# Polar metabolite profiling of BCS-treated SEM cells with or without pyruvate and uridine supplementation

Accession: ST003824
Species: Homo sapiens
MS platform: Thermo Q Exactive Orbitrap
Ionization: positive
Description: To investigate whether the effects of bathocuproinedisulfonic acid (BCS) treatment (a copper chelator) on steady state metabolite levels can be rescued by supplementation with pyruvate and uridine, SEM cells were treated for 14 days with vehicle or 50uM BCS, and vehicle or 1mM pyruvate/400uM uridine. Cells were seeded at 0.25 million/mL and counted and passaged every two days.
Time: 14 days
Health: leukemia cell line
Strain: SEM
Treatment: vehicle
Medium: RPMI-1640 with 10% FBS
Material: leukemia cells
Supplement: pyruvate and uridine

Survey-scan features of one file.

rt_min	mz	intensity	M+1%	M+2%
18.59	430.791	5.3e4	-	-
18.59	574.801	4.9e4	-	-
18.59	678.698	4.7e4	-	-
18.59	612.754	4.4e4	-	-
18.59	116.107	4.2e4	-	-
18.59	160.133	4.0e4	-	-
18.61	202.892	1.5e5	-	-
18.61	444.768	1.4e5	-	-
18.61	526.714	1.0e5	-	-
18.61	344.838	8.8e4	-	-
18.61	160.894	8.3e4	-	-
18.61	528.777	7.5e4	-	-
18.61	164.897	6.0e4	-	-
18.61	406.773	5.7e4	-	-
18.61	650.711	5.1e4	-	-
18.61	512.738	4.9e4	-	-
18.61	590.775	4.8e4	-	-
18.61	428.819	4.8e4	-	-
18.61	243.980	4.2e4	-	-
18.61	550.759	4.1e4	-	-
18.61	710.647	4.0e4	-	-
18.61	610.691	4.0e4	-	-
18.64	338.804	3.5e5	-	-
18.64	404.775	2.3e5	-	-
18.64	340.802	9.5e4	-	-
18.64	466.775	8.4e4	-	-
18.64	384.792	6.0e4	-	-
18.64	628.728	6.0e4	-	-
18.64	606.750	5.3e4	-	-
18.64	566.730	5.3e4	-	-
18.64	566.705	4.9e4	-	-
18.64	588.713	4.6e4	-	-
18.64	528.713	4.4e4	-	-
18.64	262.855	4.0e4	-	-
18.67	216.867	6.4e5	-	-
18.67	420.749	1.7e5	-	-
18.67	382.794	1.6e5	-	-
18.67	460.742	1.1e5	-	-
18.67	194.117	1.0e5	-	-
18.67	544.752	7.7e4	-	-
18.67	504.733	7.5e4	-	-
18.67	400.765	5.5e4	-	-
18.67	666.686	4.3e4	-	-
18.67	238.890	4.2e4	-	-
18.69	96.927	5.1e5	-	-
18.69	300.810	2.6e5	-	-
18.69	260.857	1.7e5	-	-
18.69	218.865	1.5e5	-	-
18.69	398.767	1.5e5	-	-
18.69	360.812	9.4e4	-	-
18.69	356.776	8.8e4	-	-
18.69	542.689	8.7e4	-	-
18.69	444.793	7.3e4	-	-
18.69	520.707	6.9e4	-	-
18.69	476.716	6.8e4	-	-
18.69	482.750	6.2e4	-	-
18.69	582.705	5.3e4	-	-
18.69	644.703	5.2e4	-	-
18.69	766.637	4.8e4	-	-
18.69	422.747	4.7e4	-	-
18.69	620.658	4.2e4	-	-
18.69	544.687	4.1e4	-	-
18.69	704.639	4.0e4	-	-
18.72	354.778	2.5e5	-	-
18.72	276.830	1.9e5	-	-
18.72	376.785	1.1e5	-	-
18.72	180.871	1.1e5	-	-
18.72	173.080	1.1e5	-	-
18.72	138.919	9.0e4	-	-
18.72	460.768	9.0e4	-	-
18.72	682.656	4.6e4	-	-
18.72	478.714	4.6e4	-	-
18.72	720.613	4.4e4	-	-
18.74	314.786	3.7e5	-	-
18.74	232.841	2.4e5	-	-
18.74	560.722	8.0e4	-	-
18.74	234.839	6.7e4	-	-
18.74	660.678	6.3e4	-	-
18.74	498.724	6.0e4	-	-
18.77	316.784	1.4e5	-	-
18.77	370.751	9.9e4	-	-
18.77	598.679	6.0e4	-	-
18.77	622.720	6.0e4	-	-
18.77	476.742	5.5e4	-	-
18.77	176.867	5.3e4	-	-
18.77	278.828	5.2e4	-	-
18.77	492.690	5.1e4	-	-
18.77	536.682	4.7e4	-	-
18.77	429.237	4.5e4	-	-
18.77	372.750	4.3e4	-	-
18.77	438.721	4.1e4	-	-
18.77	574.634	4.1e4	-	-
18.79	414.741	7.6e4	-	-
18.79	558.659	7.0e4	-	-
18.79	172.919	6.7e4	-	-
18.79	101.059	6.7e4	-	-
18.79	576.697	4.1e4	-	-
18.82	436.723	9.8e4	-	-
18.82	782.612	4.1e4	-	-
18.87	250.891	6.1e5	-	-
18.87	129.138	5.1e5	-	-
18.87	146.925	3.4e5	-	-
18.87	306.857	3.2e5	-	-
19.03	151.096	2.0e5	-	-
19.03	163.132	1.7e5	10	-
19.03	152.128	6.9e4	-	-
19.05	494.766	4.8e4	-	-
19.08	428.794	6.2e4	-	-
19.08	233.174	4.4e4	-	-
19.13	244.190	9.7e4	-	-
19.13	174.204	5.5e4	-	-
19.16	306.857	1.5e5	-	-
19.16	132.102	4.1e4	-	-
19.16	202.917	4.1e4	-	-
19.19	412.820	5.4e4	-	-
19.19	478.792	4.2e4	-	-
19.21	193.143	7.9e4	-	-
19.24	312.899	4.2e4	-	-
19.29	168.946	5.5e5	-	-
19.29	250.891	3.3e5	-	-
19.29	290.883	2.2e5	-	-
19.29	184.920	2.0e5	-	-
19.29	356.854	1.1e5	-	-
19.29	396.846	9.6e4	-	-
19.29	318.898	9.0e4	-	-
19.29	334.872	5.3e4	-	-
19.29	222.112	4.3e4	-	-
19.37	274.910	4.7e5	-	-
19.37	340.880	2.1e5	-	-
19.37	380.872	1.1e5	-	-
19.37	309.226	7.6e4	-	-
19.37	208.938	7.3e4	-	-
19.47	251.185	1.5e5	-	-
19.52	239.127	5.6e4	-	-
19.55	239.138	2.0e5	-	-
19.55	191.127	5.6e4	-	-
19.55	287.221	4.2e4	-	-
19.58	226.180	1.3e5	-	-
19.58	161.050	1.2e5	-	-
19.58	250.987	5.7e4	-	-
19.58	219.982	4.1e4	-	-
19.60	362.896	4.8e4	-	-
19.60	390.875	4.2e4	-	-
19.65	202.921	6.3e4	-	-
19.65	226.936	4.3e4	-	-
19.68	218.948	6.4e4	-	-
19.71	154.044	1.0e5	-	-
19.71	116.070	3.9e4	-	-
19.73	213.098	9.4e4	-	-
19.73	139.018	7.8e4	-	-
19.73	180.044	4.9e4	-	-
19.76	214.090	7.5e4	-	-
19.76	136.075	4.0e4	-	-
19.78	297.959	7.5e4	-	-
19.78	97.991	7.1e4	-	-
19.78	274.994	6.4e4	-	-
19.78	233.967	6.2e4	-	-
19.78	315.969	4.6e4	-	-
19.81	296.925	1.3e5	-	-
19.81	182.165	4.2e4	-	-
19.86	186.944	6.9e4	-	-
19.86	273.960	5.8e4	-	-
19.86	438.838	5.2e4	-	-
19.86	378.871	4.9e4	-	-
19.86	138.055	4.2e4	-	-
19.86	169.085	4.0e4	-	-
19.89	146.980	1.2e5	-	-
19.89	172.133	1.2e5	-	-
19.89	130.050	8.8e4	-	-
19.91	274.910	5.1e5	-	-
19.91	340.880	2.7e5	-	-
19.91	380.872	1.5e5	-	-
19.91	234.133	1.3e5	-	-
19.91	446.844	1.1e5	-	-
19.91	140.971	9.4e4	-	-
19.91	318.898	8.0e4	-	-
19.91	180.964	7.5e4	-	-
19.91	402.880	7.1e4	-	-
19.91	234.076	6.1e4	-	-
19.91	208.938	5.8e4	-	-
19.91	112.039	5.3e4	-	-
19.94	197.017	1.1e5	-	-
19.94	119.039	6.5e4	-	-
19.94	194.084	4.0e4	-	-
19.97	143.039	2.2e5	-	-
19.97	374.901	1.9e5	16	-
19.97	351.936	8.3e4	-	-
19.97	375.935	4.8e4	-	-
19.97	190.107	4.3e4	-	-
19.97	274.943	4.3e4	-	-
28.05	1001.785	4.5e4	-	-
